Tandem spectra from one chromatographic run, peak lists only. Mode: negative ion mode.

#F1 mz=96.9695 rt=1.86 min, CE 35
78.9588; 1000 / 79.9571; 584

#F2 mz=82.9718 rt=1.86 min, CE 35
53.6292; 982 / 57.7428; 808 / 58.3194; 1000 / 60.7520; 917 / 64.3596; 948 / 69.1207; 899 / 73.6940; 995

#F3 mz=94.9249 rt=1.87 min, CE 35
67.0299; 273 / 76.0445; 234 / 79.9627; 222 / 94.9248; 1000

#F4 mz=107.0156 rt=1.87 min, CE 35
54.4712; 1000 / 70.1114; 913 / 77.8613; 894 / 91.5804; 769

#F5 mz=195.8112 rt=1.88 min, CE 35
160.8418; 1000 / 195.8107; 298

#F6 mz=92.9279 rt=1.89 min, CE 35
67.6229; 184 / 67.6759; 170 / 92.9278; 1000

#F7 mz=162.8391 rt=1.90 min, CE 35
80.9745; 299 / 94.9248; 435 / 97.0248; 199 / 119.0500; 384 / 152.1153; 266 / 152.1562; 242 / 158.0982; 215 / 159.1931; 238 / 162.8390; 1000

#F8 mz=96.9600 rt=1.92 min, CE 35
78.9588; 822 / 79.9571; 488 / 96.9598; 1000

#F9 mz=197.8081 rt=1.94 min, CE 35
160.8418; 394 / 162.8388; 1000 / 197.8078; 407

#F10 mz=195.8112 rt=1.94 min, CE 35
128.0350; 73 / 160.8418; 1000 / 195.8107; 274

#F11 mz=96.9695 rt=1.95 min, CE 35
78.9588; 1000 / 79.9571; 601

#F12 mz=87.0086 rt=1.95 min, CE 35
54.5250; 169 / 87.0085; 1000

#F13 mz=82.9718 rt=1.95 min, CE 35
62.4880; 717 / 64.1147; 753 / 65.4221; 850 / 65.8917; 748 / 70.8498; 1000 / 72.5672; 671

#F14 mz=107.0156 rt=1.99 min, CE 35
53.9653; 759 / 54.4820; 846 / 56.3020; 757 / 56.3832; 868 / 56.8292; 830 / 59.2874; 958 / 65.7041; 728 / 66.3351; 811 / 68.5087; 930 / 69.7822; 974 / 70.8458; 1000 / 86.2267; 924 / 97.2482; 864 / 99.5859; 915

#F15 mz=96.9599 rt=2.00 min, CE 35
78.9588; 793 / 79.9571; 473 / 96.9598; 1000

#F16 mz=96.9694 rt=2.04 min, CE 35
78.9587; 1000 / 79.9570; 598

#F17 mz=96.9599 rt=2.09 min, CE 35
78.9587; 677 / 79.9570; 436 / 96.9598; 1000

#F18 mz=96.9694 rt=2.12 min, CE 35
78.9588; 1000 / 79.9571; 668

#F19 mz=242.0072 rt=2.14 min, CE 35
61.9881; 1000

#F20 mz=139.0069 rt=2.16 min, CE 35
68.0139; 46 / 79.9571; 1000 / 80.9650; 123 / 139.0068; 386

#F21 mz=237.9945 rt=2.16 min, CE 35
57.9754; 1000 / 173.5408; 41

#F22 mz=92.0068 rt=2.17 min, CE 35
51.0935; 949 / 54.8961; 967 / 57.5578; 990 / 57.6644; 938 / 59.7029; 837 / 66.0939; 924 / 67.7609; 904 / 74.6820; 918 / 81.1283; 919 / 85.6912; 1000

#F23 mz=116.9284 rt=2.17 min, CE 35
73.0292; 1000 / 99.0085; 73 / 99.9255; 152 / 116.9282; 137

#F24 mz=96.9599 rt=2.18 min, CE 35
78.9587; 613 / 79.9571; 442 / 96.9598; 1000

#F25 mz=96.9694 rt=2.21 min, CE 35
78.9588; 1000 / 79.9571; 816

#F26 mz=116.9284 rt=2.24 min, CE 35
73.0292; 1000 / 99.0085; 63 / 99.9255; 218 / 116.9282; 165

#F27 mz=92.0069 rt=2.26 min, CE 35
50.3594; 1000 / 52.3888; 808 / 56.5191; 909 / 59.4927; 895 / 84.5115; 869

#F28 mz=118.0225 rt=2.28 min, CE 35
73.0292; 1000 / 74.0326; 212 / 99.0085; 53 / 100.9257; 284

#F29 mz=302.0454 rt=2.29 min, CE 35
57.9754; 1000 / 151.0258; 68

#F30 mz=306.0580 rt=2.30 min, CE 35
61.9881; 1000

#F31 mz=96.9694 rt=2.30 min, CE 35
78.9587; 1000 / 79.9571; 793

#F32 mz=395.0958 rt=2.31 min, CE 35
108.0200; 84 / 151.0258; 1000

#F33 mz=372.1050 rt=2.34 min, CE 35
128.0350; 1000

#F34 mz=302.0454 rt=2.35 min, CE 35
57.9754; 1000

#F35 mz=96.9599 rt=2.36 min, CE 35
78.9587; 540 / 79.9571; 486 / 96.9598; 1000

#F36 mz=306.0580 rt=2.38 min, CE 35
61.9881; 1000

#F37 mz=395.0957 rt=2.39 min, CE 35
108.0200; 86 / 151.0258; 1000

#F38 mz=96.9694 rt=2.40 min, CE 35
78.9588; 1000 / 79.9571; 819

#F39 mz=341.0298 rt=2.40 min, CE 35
78.9587; 182 / 96.9598; 1000 / 96.9693; 504

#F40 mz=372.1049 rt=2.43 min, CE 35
128.0350; 1000

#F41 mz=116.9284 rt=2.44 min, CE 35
73.0292; 1000 / 99.0084; 59 / 99.9255; 932 / 116.9282; 746

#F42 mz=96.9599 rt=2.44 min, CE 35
78.9588; 484 / 79.9571; 486 / 96.9598; 1000

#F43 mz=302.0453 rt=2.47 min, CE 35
57.9754; 1000

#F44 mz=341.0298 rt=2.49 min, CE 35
78.9588; 165 / 96.9598; 1000 / 96.9693; 488

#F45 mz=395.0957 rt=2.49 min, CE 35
108.0200; 83 / 151.0258; 1000

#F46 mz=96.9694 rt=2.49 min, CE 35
78.9588; 1000 / 79.9571; 946

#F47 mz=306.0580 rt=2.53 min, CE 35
61.9881; 1000

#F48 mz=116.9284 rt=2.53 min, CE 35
73.0292; 723 / 99.0085; 41 / 99.9255; 1000 / 116.9282; 830

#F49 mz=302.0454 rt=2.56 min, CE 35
57.9754; 1000

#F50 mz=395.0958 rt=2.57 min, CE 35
108.0200; 73 / 151.0258; 1000

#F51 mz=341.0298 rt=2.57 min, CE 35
78.9588; 146 / 96.9598; 1000 / 96.9693; 491

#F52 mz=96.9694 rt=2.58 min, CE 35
78.9588; 999 / 79.9571; 1000

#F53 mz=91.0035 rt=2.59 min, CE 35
50.9893; 644 / 58.7760; 595 / 58.8420; 601 / 72.9928; 1000

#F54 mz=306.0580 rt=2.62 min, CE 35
61.9881; 1000

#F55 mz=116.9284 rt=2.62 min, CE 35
73.0292; 151 / 99.9255; 1000 / 116.9282; 926

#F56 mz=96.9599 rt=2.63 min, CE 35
78.9587; 467 / 79.9571; 456 / 96.9598; 1000

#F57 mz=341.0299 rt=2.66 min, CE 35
78.9587; 134 / 96.9598; 1000 / 96.9693; 431

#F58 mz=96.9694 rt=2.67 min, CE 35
78.9588; 984 / 79.9571; 1000

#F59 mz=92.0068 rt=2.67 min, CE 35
56.2920; 841 / 63.5901; 939 / 63.6549; 838 / 73.0177; 1000 / 75.7295; 852 / 75.9380; 897 / 79.5476; 902

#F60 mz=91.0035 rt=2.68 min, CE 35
52.9207; 560 / 53.8978; 532 / 56.7262; 483 / 59.2325; 464 / 72.9929; 1000 / 73.4331; 614 / 74.1803; 521

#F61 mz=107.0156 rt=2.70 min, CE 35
54.0378; 1000 / 78.0087; 902 / 81.8721; 849 / 105.0418; 805

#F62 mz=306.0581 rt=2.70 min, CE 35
61.9881; 1000

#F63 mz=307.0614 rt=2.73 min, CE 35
61.9881; 1000 / 149.9898; 44 / 149.9982; 45

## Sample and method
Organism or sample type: Homo sapiens
Acquired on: Thermo Fusion Tribrid Orbitrap
Run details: treatment: after FMT-AID; clinical group: ulcerative colitis; material: colon biopsy; sample source: Biopsy; factor: Post-FMT; chromatography: Reversed phase; ACQUITY UPLC CSH C18 (100 x 1 mm, 1.7 um)
Data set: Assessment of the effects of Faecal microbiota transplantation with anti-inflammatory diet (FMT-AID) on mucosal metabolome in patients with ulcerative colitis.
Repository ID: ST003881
